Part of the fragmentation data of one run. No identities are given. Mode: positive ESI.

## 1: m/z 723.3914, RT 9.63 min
{"msms": [[723.3914, 1000], [667.3271, 149], [668.3284, 59], [611.2643, 47], [721.4038, 34], [333.0373, 31], [283.2661, 27], [599.4244, 26], [117.0861, 21], [612.2706, 21], [287.0262, 18], [593.2588, 16], [337.1078, 16], [621.4144, 15]]}

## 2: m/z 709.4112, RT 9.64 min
{"msms": [[709.4113, 1000], [707.3975, 344], [653.3448, 79], [579.2755, 62], [651.3325, 36], [654.3600, 28], [365.1349, 24], [315.0311, 20], [652.3373, 17], [580.2731, 17], [635.3381, 16], [298.0272, 16], [577.2729, 14], [597.2836, 13]]}

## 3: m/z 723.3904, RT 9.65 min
{"msms": [[723.3884, 1000], [667.3285, 193], [668.3298, 55], [611.2671, 40], [721.4184, 37], [333.0369, 31], [283.2608, 26], [521.2737, 24], [593.2598, 20], [423.1938, 16], [311.0006, 14], [311.0884, 13], [389.0934, 13], [599.4253, 12]]}

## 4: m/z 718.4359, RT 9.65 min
{"msms": [[423.1990, 1000], [323.1458, 398], [367.1350, 311], [311.0739, 265], [497.2733, 260], [295.1510, 234], [239.0894, 191], [424.2003, 182], [267.0818, 150], [349.1279, 132], [311.0037, 129], [397.2203, 129], [237.0021, 100], [283.2613, 99]]}

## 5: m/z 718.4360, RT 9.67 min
{"msms": [[423.1972, 1000], [283.2592, 347], [424.2031, 345], [323.1508, 342], [239.0874, 321], [311.0034, 311], [293.0656, 288], [311.0757, 288], [525.2631, 250], [367.1361, 243], [239.0138, 219], [497.2730, 213], [329.0119, 210], [236.9973, 198]]}

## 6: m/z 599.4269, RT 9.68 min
{"msms": [[599.4283, 1000], [175.0876, 127], [475.2953, 120], [195.0684, 100], [125.1310, 98], [191.0943, 92], [367.2454, 91], [151.0701, 86], [150.1344, 80], [467.3454, 79], [285.1826, 77], [199.1399, 76], [259.2085, 75], [208.2174, 74]]}

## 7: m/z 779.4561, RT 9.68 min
{"msms": [[779.4534, 1000], [413.2629, 288], [175.1296, 250], [393.2980, 234], [157.1182, 220], [233.1693, 184], [115.0715, 174], [231.1538, 145], [465.3845, 121], [117.0860, 112], [184.0682, 105], [173.1147, 104], [505.3406, 102], [259.1946, 100]]}

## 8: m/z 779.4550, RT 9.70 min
{"msms": [[779.4523, 1000], [175.1295, 247], [115.0712, 171], [233.1711, 136], [117.0866, 113], [159.1339, 97], [621.4183, 95], [737.5029, 74], [99.0762, 72], [157.1179, 68], [303.0491, 60], [445.2717, 60], [777.5540, 59], [393.2928, 59]]}

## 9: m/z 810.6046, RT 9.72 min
{"msms": [[808.6920, 1000], [233.1714, 517], [175.1287, 502], [283.2589, 479], [291.2129, 387], [808.6016, 322], [204.1493, 244], [505.3283, 240], [206.1370, 239], [600.4377, 230], [215.1419, 188], [678.3351, 188], [302.2129, 186], [320.2377, 183]]}

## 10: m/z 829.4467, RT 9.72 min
{"msms": [[829.4438, 1000], [184.0708, 333], [407.1969, 246], [827.5252, 200], [773.3737, 194], [827.6259, 181], [827.4880, 147], [477.1363, 137], [651.6180, 113], [315.0997, 105], [756.3629, 97], [484.3672, 95], [699.2958, 95], [539.4109, 89]]}

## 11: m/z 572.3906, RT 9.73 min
{"msms": [[572.3901, 1000], [266.1380, 356], [400.2433, 333], [248.1276, 260], [513.3730, 222], [460.2654, 212], [512.3721, 205], [569.4178, 161], [337.1010, 137], [202.1186, 132], [249.1250, 121], [365.1272, 110], [461.2737, 107], [93.0618, 94]]}

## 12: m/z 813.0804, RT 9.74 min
{"msms": [[175.1298, 1000], [233.1720, 748], [117.0876, 579], [810.6050, 569], [186.1214, 521], [813.0815, 457], [291.2148, 423], [273.1822, 391], [389.2458, 355], [563.3702, 347], [585.3608, 308], [811.5696, 308], [809.6859, 303], [343.1025, 302]]}

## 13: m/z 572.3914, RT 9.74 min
{"msms": [[572.3919, 1000], [248.1245, 447], [460.2675, 299], [202.1171, 285], [266.1373, 242], [400.2493, 240], [261.1051, 219], [107.0801, 191], [512.3643, 172], [230.1102, 133], [177.0806, 102], [214.1159, 99], [309.2694, 98], [247.1123, 97]]}

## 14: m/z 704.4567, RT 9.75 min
{"msms": [[297.0201, 1000], [315.0338, 545], [337.1037, 278], [365.1303, 203], [427.1554, 172], [371.0965, 153], [223.0189, 121], [298.0281, 119], [251.0171, 87], [316.0336, 81], [353.0824, 72], [269.0223, 65], [366.1353, 59], [299.0210, 58]]}

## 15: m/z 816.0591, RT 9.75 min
{"msms": [[816.0571, 1000], [813.6471, 532], [813.5775, 397], [233.1730, 373], [447.2904, 281], [186.1216, 266], [244.1630, 226], [175.1274, 212], [331.2097, 187], [563.3788, 165], [291.2161, 159], [505.3321, 154], [389.2404, 147], [302.2019, 145]]}

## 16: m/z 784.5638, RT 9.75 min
{"msms": [[184.0708, 1000], [782.5612, 807], [117.0879, 226], [780.4548, 200], [115.0688, 177], [175.1293, 161], [780.5577, 160], [447.2879, 135], [723.4995, 134], [781.4775, 124], [505.3370, 117], [724.4812, 97], [781.6069, 97], [606.5158, 94]]}

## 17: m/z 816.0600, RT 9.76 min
{"msms": [[816.0573, 1000], [813.6432, 418], [175.1306, 249], [813.0762, 228], [233.1732, 218], [563.3749, 214], [814.0905, 182], [331.2194, 172], [389.2495, 165], [679.4550, 163], [215.1395, 162], [117.0852, 161], [244.1597, 159], [621.4124, 154]]}

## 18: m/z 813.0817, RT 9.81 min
{"msms": [[175.1292, 1000], [233.1724, 853], [186.1203, 699], [117.0870, 572], [813.0831, 489], [215.1427, 409], [244.1645, 377], [273.1855, 374], [291.2141, 374], [157.1184, 336], [302.2040, 328], [389.2518, 328], [447.2907, 323], [505.3329, 258]]}

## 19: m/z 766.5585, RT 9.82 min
{"msms": [[764.6577, 1000], [283.2630, 578], [764.5879, 282], [115.0692, 253], [763.4498, 241], [200.1203, 238], [764.4520, 181], [117.0859, 168], [435.2997, 162], [203.1210, 141], [291.2182, 137], [198.1164, 134], [732.5593, 124], [157.1181, 123]]}

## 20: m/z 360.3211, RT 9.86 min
{"msms": [[105.0291, 1000], [163.0708, 418], [106.0335, 106], [105.0650, 85], [287.2777, 82], [163.1865, 76], [164.0760, 61], [221.1268, 57]]}

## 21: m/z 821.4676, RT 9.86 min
{"msms": [[821.4608, 1000], [817.0571, 128], [277.2193, 87], [819.5880, 78], [765.3864, 69], [819.6684, 67], [817.5562, 65], [133.0863, 62], [399.2773, 48], [365.1327, 48], [709.3398, 48], [279.2227, 45], [509.3970, 45], [818.5739, 44]]}

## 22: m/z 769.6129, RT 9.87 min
{"msms": [[769.6122, 1000], [283.2608, 305], [366.1372, 235], [284.2631, 216], [184.0744, 165], [767.5382, 139], [133.0801, 134], [767.5997, 130], [175.1270, 124], [766.4639, 121], [766.6747, 108], [337.1013, 99], [147.0786, 86], [95.0847, 85]]}

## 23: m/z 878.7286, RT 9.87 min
{"msms": [[309.2744, 1000], [878.7334, 350], [310.2811, 344], [876.6039, 131], [441.3549, 118], [812.5477, 87], [133.0851, 77], [429.3170, 75], [123.1119, 74], [160.1211, 72], [649.4459, 68], [715.4787, 66], [184.0690, 63], [409.2740, 63]]}

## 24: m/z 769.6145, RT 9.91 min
{"msms": [[769.6091, 1000], [283.2607, 269], [184.0715, 170], [284.2619, 135], [766.5992, 125], [766.4463, 119], [285.2679, 113], [765.4420, 111], [766.5364, 111], [767.5471, 83], [767.6517, 81], [767.4407, 76], [219.1645, 74], [141.1214, 70]]}

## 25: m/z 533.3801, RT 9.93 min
{"msms": [[533.3837, 1000], [411.3555, 125], [119.0829, 110], [223.1300, 88], [89.0559, 74], [531.3778, 74], [231.1279, 71], [173.1378, 70], [107.0794, 67], [209.1300, 64], [251.1219, 60], [135.1200, 59], [151.0715, 59], [243.2194, 59]]}

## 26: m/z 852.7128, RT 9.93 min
{"msms": [[283.2595, 1000], [852.7072, 184], [782.5565, 95], [328.7535, 78], [654.6130, 74], [306.7515, 71], [284.2667, 70], [635.6014, 65], [186.1284, 62], [850.6428, 62], [184.0652, 60], [241.2219, 60], [398.3579, 56], [378.2159, 56]]}

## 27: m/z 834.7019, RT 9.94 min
{"msms": [[309.2769, 1000], [369.0047, 337], [310.2823, 209], [323.0006, 107], [639.3354, 102], [831.5516, 92], [509.1892, 91], [537.2614, 85], [442.3515, 81], [453.1404, 81], [521.3399, 81], [277.2096, 78], [650.7642, 73], [273.2534, 71]]}

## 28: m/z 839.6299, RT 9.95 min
{"msms": [[837.4581, 1000], [117.0853, 299], [233.1707, 284], [349.2576, 261], [505.3319, 213], [115.0673, 207], [835.7080, 192], [679.4420, 170], [291.2136, 166], [270.7055, 163], [447.2824, 159], [115.0878, 148], [215.1650, 147], [444.8315, 141]]}

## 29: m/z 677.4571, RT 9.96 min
{"msms": [[365.1297, 1000], [677.4610, 883], [337.1015, 602], [366.1397, 230], [283.2636, 222], [674.5198, 144], [675.4521, 119], [389.2316, 105], [279.1544, 102], [505.3451, 88], [421.2175, 84], [641.4057, 83], [229.1978, 76], [325.2165, 75]]}

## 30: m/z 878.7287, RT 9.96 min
{"msms": [[309.2792, 1000], [878.7230, 356], [310.2777, 166], [184.0711, 130], [133.0805, 114], [386.7839, 112], [115.0730, 107], [104.1026, 95], [335.2975, 88], [699.9934, 87], [533.3860, 82], [588.4047, 81], [266.0710, 80], [275.2161, 80]]}

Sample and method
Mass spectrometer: maXis
Study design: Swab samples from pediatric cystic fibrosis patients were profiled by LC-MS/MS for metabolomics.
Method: maXis LC-MS/MS
Run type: blank
Study: Pediatric CF samples
Repository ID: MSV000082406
